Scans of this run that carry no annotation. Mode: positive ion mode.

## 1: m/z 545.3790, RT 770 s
# over 25%
124.117, 149.084, 179.105, 203.031, 244.947, 245.770, 246.026, 303.021, 319.147, 326.289, 331.227, 370.963, 371.156, 472.298, 487.244, 500.285, 518.310, 528.491
# 5 to 25%
243.089, 317.210, 501.039, 504.278

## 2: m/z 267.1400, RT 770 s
# over 25%
98.986
# 5 to 25%
81.074, 98.980, 98.993, 207.066, 209.036, 252.134
# up to 5%
80.967, 95.083, 99.037, 134.093, 151.121, 210.212, 223.136, 249.200

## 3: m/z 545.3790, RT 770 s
# over 25%
137.064, 164.035, 165.171, 203.067, 229.155, 409.123, 412.873, 428.932, 464.808, 529.249

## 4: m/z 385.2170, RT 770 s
# over 25%
160.994, 161.000, 273.120
# 5 to 25%
102.010, 118.975, 122.042, 132.991, 142.902, 155.086, 161.012, 175.037, 202.077, 203.872, 217.104, 243.171, 249.083, 255.055, 257.195, 274.108, 309.124, 327.213, 385.218

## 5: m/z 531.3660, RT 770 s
# over 25%
531.369
# 5 to 25%
145.058, 149.052, 194.997, 205.111, 233.043, 233.086, 245.152, 265.145, 275.131, 281.164, 315.106, 325.971, 391.023, 400.191, 514.252

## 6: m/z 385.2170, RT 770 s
# over 25%
102.011, 160.991, 161.000, 273.117, 273.128
# 5 to 25%
186.100, 186.936, 231.109, 232.979, 240.124, 253.069, 255.091, 273.101, 274.119, 275.120, 279.156, 285.255, 304.139, 307.204, 339.129, 352.223, 368.328

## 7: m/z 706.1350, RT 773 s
# over 25%
706.145
# 5 to 25%
351.072
# up to 5%
216.916, 252.904, 279.220, 305.885, 377.668, 410.755, 472.454, 495.833, 496.323, 501.124, 504.957, 543.602, 555.357, 624.934, 624.966, 661.460, 663.652, 665.462, 666.581, 700.397

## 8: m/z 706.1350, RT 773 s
# over 25%
706.141
# up to 5%
256.818, 258.945, 287.047, 301.191, 303.136, 346.255, 379.039, 393.295, 509.792, 539.225, 541.510, 564.454, 565.502, 587.394, 607.539, 653.170, 660.396, 676.489, 677.438, 697.471

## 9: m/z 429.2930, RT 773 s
# over 25%
109.103, 131.042, 140.912, 174.023, 216.988, 245.127, 259.090, 283.251, 285.036, 287.228, 289.222, 291.030, 294.136, 305.174, 307.193, 311.301, 327.057, 335.193, 355.056, 411.248

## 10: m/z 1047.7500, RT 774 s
# over 25%
305.121, 347.195, 548.188, 636.951, 711.469, 729.315, 979.017, 1002.533

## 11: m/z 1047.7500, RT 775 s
# over 25%
233.178, 687.813, 698.843, 954.641, 992.365, 1007.119

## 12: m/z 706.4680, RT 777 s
# over 25%
341.282, 377.433, 389.245, 441.291, 456.406, 615.410, 642.941, 661.497, 690.451, 703.126
# 5 to 25%
87.044, 199.016, 243.899, 316.087, 377.061, 389.098, 510.931, 540.089, 607.396, 659.424, 660.394, 683.415

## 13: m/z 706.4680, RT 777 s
# over 25%
706.478
# up to 5%
101.097, 297.869, 315.119, 317.137, 357.074, 380.232, 438.263, 484.428, 576.362, 584.278, 611.585, 615.400, 633.329, 649.231, 653.203, 671.655

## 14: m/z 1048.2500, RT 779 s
# over 25%
1048.239
# 5 to 25%
175.031, 199.091, 435.064, 677.926, 777.083, 873.511, 986.632

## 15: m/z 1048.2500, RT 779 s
# over 25%
1048.241
# 5 to 25%
516.342, 696.612, 782.567, 801.971, 967.748, 990.063, 1002.386, 1017.585, 1037.693

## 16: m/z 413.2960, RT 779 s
# over 25%
105.070, 170.016, 170.152, 179.106, 189.053, 193.106, 237.154, 243.164, 268.994, 311.134, 330.852, 334.994, 337.135, 355.098, 373.196, 373.277, 395.216, 395.272, 396.176

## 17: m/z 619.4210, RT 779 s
# over 25%
178.114, 207.089, 219.213, 326.004, 329.169, 332.227, 391.185, 425.437, 445.142, 461.323, 466.951, 510.930, 545.416, 551.099, 559.011, 601.607

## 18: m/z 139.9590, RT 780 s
# over 25%
80.972, 100.077
# 5 to 25%
80.980, 98.991
# up to 5%
57.935, 65.038, 70.064, 71.070, 82.062, 98.967, 98.975, 98.980, 115.050

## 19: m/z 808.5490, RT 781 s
# over 25%
808.543
# 5 to 25%
213.053, 468.093, 480.220, 765.666, 767.013
# up to 5%
507.089, 524.134, 538.471, 700.513, 729.858, 796.765

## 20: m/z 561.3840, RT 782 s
# over 25%
97.102, 124.051, 202.060, 245.076, 264.072, 302.060, 303.121, 344.137, 365.158, 377.142, 433.954, 439.808, 441.000, 455.085, 459.275, 463.214, 477.353, 479.329, 543.268

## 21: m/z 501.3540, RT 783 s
# over 25%
105.071, 113.087, 135.072, 200.158, 237.028, 246.032, 290.179, 294.937, 295.168, 295.179, 300.958, 301.071, 317.093, 319.146, 327.146, 335.813, 348.404, 374.791, 380.192, 391.166

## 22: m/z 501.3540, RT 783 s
# over 25%
133.072, 135.084, 277.159, 277.172, 295.164, 295.172, 319.144, 443.277
# 5 to 25%
109.099, 224.117, 273.117, 294.162, 295.151, 299.076, 303.068, 313.091, 368.301, 435.315, 456.299

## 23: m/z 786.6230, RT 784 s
# over 25%
786.626
# 5 to 25%
117.096, 250.140, 250.156, 390.951, 418.367, 428.353, 464.321, 522.460, 624.898, 740.488, 763.495
# up to 5%
211.091, 253.156, 529.936, 614.330, 638.971, 696.635, 773.789

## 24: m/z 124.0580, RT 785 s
# over 25%
66.035, 79.055, 83.056, 83.064, 92.047, 107.062, 107.074

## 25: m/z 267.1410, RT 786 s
# over 25%
98.984, 98.993
# 5 to 25%
147.121, 179.130, 221.084
# up to 5%
80.971, 80.975, 81.066, 95.081, 121.076, 125.059, 137.056, 165.069, 165.142, 166.120, 232.169

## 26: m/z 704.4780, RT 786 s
# over 25%
115.077, 157.085, 216.148, 235.158, 239.245, 244.163, 301.181, 351.719, 351.747, 380.245, 380.752, 409.765, 460.856, 496.321, 504.327, 525.853, 619.174, 661.411, 663.475, 691.441, 698.474, 704.471

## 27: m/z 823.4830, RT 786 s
# over 25%
823.477
# 5 to 25%
777.474
# up to 5%
259.167, 323.117, 393.224, 417.366, 448.981, 539.506, 585.333, 626.978, 671.482, 679.444, 718.220, 722.949, 733.478, 742.953, 759.443, 771.102, 778.658

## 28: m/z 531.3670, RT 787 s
# over 25%
126.126, 145.095, 265.142, 277.965, 399.262, 410.049, 447.207, 450.937, 459.221, 473.069, 515.355, 521.375

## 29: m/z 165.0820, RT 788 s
# over 25%
124.086
# 5 to 25%
83.060, 93.069, 96.068, 107.060, 123.080, 123.092, 147.088
# up to 5%
77.038, 103.055, 135.029, 135.092, 137.063

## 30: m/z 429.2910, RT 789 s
# over 25%
177.098, 193.091, 217.082, 302.294, 308.279, 311.318, 325.268, 330.259, 338.336, 388.349, 389.209, 393.168
# 5 to 25%
97.100, 191.107, 213.011, 291.116, 307.025, 313.106, 326.049, 359.361, 377.233, 400.092

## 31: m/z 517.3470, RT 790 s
# over 25%
313.971, 517.347
# 5 to 25%
100.119, 174.021, 219.093, 224.964, 329.145, 407.118, 455.335, 458.244, 460.363, 461.295, 476.084, 476.103, 500.282, 500.346

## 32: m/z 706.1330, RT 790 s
# over 25%
117.095, 252.155, 297.179, 365.278, 380.193, 393.098, 407.040, 439.939, 502.986, 602.945, 623.100, 631.421, 664.479, 665.002, 689.508

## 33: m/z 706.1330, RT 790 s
# over 25%
216.110, 338.263, 348.329, 354.206, 360.008, 373.093, 386.182, 387.228, 422.851, 423.196, 497.345, 506.320, 555.361, 563.497, 565.532, 568.938, 593.359, 650.374, 660.234, 661.456, 665.609, 668.923

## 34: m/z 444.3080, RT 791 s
# over 25%
109.097, 111.118, 131.048, 139.118, 147.065, 169.091, 213.049, 228.129, 265.098, 273.083, 276.101, 301.108, 333.238, 402.183, 409.375

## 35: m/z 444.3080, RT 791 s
# over 25%
73.045, 179.110, 205.237, 261.132, 313.080, 327.130, 329.186, 340.138, 341.016, 417.242, 426.144, 426.296, 442.463, 444.303

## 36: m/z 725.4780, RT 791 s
# over 25%
100.109, 140.966, 169.129, 245.177, 357.151, 371.247, 388.259, 394.332, 409.305, 427.424, 447.110, 481.399, 550.250, 551.476, 605.559, 642.336, 642.954, 685.426, 685.451

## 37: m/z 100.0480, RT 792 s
# over 25%
58.026, 58.030, 69.034
# 5 to 25%
58.064, 67.036, 68.996, 70.068, 82.063, 98.053, 98.062
# up to 5%
67.042, 70.063, 80.051

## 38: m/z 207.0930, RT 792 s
# over 25%
83.060, 124.086, 125.091, 148.090, 165.116
# 5 to 25%
57.934, 66.032, 80.050, 84.063, 84.966, 97.959, 98.968, 107.062, 108.083, 115.964, 125.067, 129.049, 148.081, 148.099, 149.093, 166.095, 193.838

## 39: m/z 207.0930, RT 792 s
# over 25%
83.062, 148.089
# 5 to 25%
66.031, 77.042, 83.056, 84.044, 84.064, 109.091, 124.085, 124.092, 124.099, 124.964, 125.094, 133.103, 165.117, 188.122
# up to 5%
105.036, 106.061, 107.058, 136.078, 136.110, 147.104

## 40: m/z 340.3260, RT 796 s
# over 25%
88.076, 144.142, 273.191, 281.058, 295.178
# 5 to 25%
102.090, 102.095, 109.021, 116.053, 126.127, 137.095, 146.089, 157.098, 177.092, 181.044, 218.082, 259.867, 284.293, 295.213, 299.315, 301.058

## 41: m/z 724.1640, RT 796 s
# over 25%
81.029, 117.093, 157.102, 186.126, 197.114, 206.136, 244.161, 286.859, 368.227, 377.139, 389.259, 408.260, 437.286, 438.278, 438.794, 439.841, 494.125, 583.366, 583.871, 612.408, 612.424, 707.430

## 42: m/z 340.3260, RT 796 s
# over 25%
84.965, 88.078, 102.095, 110.032, 116.105, 123.078, 125.100, 137.036, 144.136, 148.059, 171.160, 193.048, 209.113, 212.063, 253.139, 273.103, 277.181, 281.109, 299.320, 301.073, 301.082, 322.156

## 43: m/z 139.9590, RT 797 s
# over 25%
80.975, 100.072, 100.077
# 5 to 25%
58.032
# up to 5%
69.036, 98.056, 98.953, 115.052

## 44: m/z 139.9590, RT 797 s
# over 25%
80.978, 100.077
# 5 to 25%
94.067, 98.982
# up to 5%
57.932, 78.036, 124.076

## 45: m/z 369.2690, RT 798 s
# over 25%
73.044, 107.088, 121.060, 137.064, 139.043, 151.032, 159.161, 175.088, 179.107, 198.091, 199.060, 221.140, 227.219, 235.138, 247.247, 255.130, 285.180, 351.174, 369.266

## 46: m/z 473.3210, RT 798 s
# over 25%
163.074, 183.140, 229.144, 229.154, 264.239, 340.036, 388.179, 455.361

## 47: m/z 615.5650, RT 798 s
# over 25%
89.056, 143.107, 250.257, 345.359, 368.216, 527.833, 531.282, 548.232, 598.264, 604.107

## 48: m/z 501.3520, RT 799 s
# over 25%
192.080, 295.170, 295.180, 501.344
# 5 to 25%
133.090, 203.125, 273.109, 277.158, 291.196, 338.199, 363.012, 379.778, 444.266, 460.263, 485.032

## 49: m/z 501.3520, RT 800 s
# over 25%
295.173
# 5 to 25%
143.088, 147.065, 163.146, 165.043, 183.039, 251.202, 257.123, 277.160, 277.170, 279.093, 355.184, 373.218, 373.277, 386.385, 419.874

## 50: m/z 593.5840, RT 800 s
# over 25%
310.315, 327.340
# 5 to 25%
202.891, 280.035, 309.315, 310.324, 311.315, 320.165, 328.118, 328.341, 440.767, 458.325, 496.254, 504.108, 512.107, 519.409, 553.482, 576.602, 593.591

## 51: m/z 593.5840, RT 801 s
# over 25%
310.309, 327.337
# 5 to 25%
71.083, 104.108, 303.118, 309.324, 309.334, 310.323, 320.336, 328.352, 329.113, 365.971, 420.385, 429.752, 440.230, 496.258, 557.414
# up to 5%
300.307, 309.309, 311.317, 576.421

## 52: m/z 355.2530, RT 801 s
# over 25%
198.094, 209.160, 250.978, 263.159, 282.137, 307.146, 338.212, 340.146

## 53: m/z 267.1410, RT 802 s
# over 25%
98.983, 98.990
# 5 to 25%
80.976, 81.065, 97.111, 109.103, 112.082, 114.129, 123.082, 136.060, 163.078, 163.115, 180.141, 206.086, 207.106, 207.120, 249.148, 252.136
# up to 5%
81.069

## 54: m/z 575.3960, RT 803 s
# over 25%
93.070, 134.088, 142.938, 281.189, 330.195, 433.085, 464.146, 471.041, 514.986, 529.295, 531.469, 534.000, 535.313

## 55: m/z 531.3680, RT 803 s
# over 25%
119.088, 181.089, 191.180, 295.171, 349.184, 465.077, 490.155

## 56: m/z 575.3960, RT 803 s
# over 25%
109.099, 133.081, 161.073, 178.094, 233.105, 249.076, 393.210, 395.268, 398.223, 516.461, 530.226

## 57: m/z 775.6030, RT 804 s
# over 25%
775.610
# up to 5%
175.139, 177.021, 221.133, 346.237, 412.100, 417.370, 505.362, 539.167, 542.467, 642.010, 655.378, 693.949, 740.682, 758.542

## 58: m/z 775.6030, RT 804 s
# over 25%
775.606
# 5 to 25%
117.092, 347.312, 409.344, 754.993, 768.000
# up to 5%
74.099, 116.978, 124.094, 149.951, 226.119, 355.061, 357.204, 361.960, 449.130, 517.375, 519.352, 529.345, 560.385, 566.911, 601.509, 734.957

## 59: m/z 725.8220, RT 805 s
# over 25%
725.827
# 5 to 25%
164.012, 295.196, 429.269, 621.426, 685.444
# up to 5%
117.099, 307.182, 453.357, 486.120, 523.966, 570.816, 686.440, 692.411

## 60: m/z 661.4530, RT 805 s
# over 25%
109.106, 262.243, 295.237, 316.254, 365.351, 405.230, 418.013, 466.155, 489.355, 489.369, 517.153, 546.451, 580.937, 601.898, 607.382, 620.987, 633.605, 644.385

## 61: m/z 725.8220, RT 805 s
# over 25%
725.829
# 5 to 25%
297.000, 685.437
# up to 5%
59.051, 87.039, 129.963, 147.116, 169.165, 186.053, 355.072, 429.090, 476.294, 501.221, 503.228, 506.584, 509.420, 562.077, 586.482, 685.459, 706.459, 711.996

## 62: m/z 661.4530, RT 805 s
# over 25%
661.455
# 5 to 25%
113.059, 177.113, 204.098, 277.233, 280.270, 289.178, 297.069, 307.105, 415.105, 447.429, 489.339, 551.341, 578.148, 607.375, 617.338

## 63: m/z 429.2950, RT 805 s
# over 25%
100.106, 125.132, 191.062, 215.071, 219.128, 231.098, 239.030, 243.089, 247.130, 261.140, 284.099, 316.195, 371.176, 389.187, 411.290

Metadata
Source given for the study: cover crops
Preparation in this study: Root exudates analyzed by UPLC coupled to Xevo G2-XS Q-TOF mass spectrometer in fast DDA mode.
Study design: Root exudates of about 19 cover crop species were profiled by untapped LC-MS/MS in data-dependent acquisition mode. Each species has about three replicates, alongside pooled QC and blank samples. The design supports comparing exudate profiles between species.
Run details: material: root exudate
Project: CoverCrop RootExudates LCMS/MS DDA
Keywords: cover crops
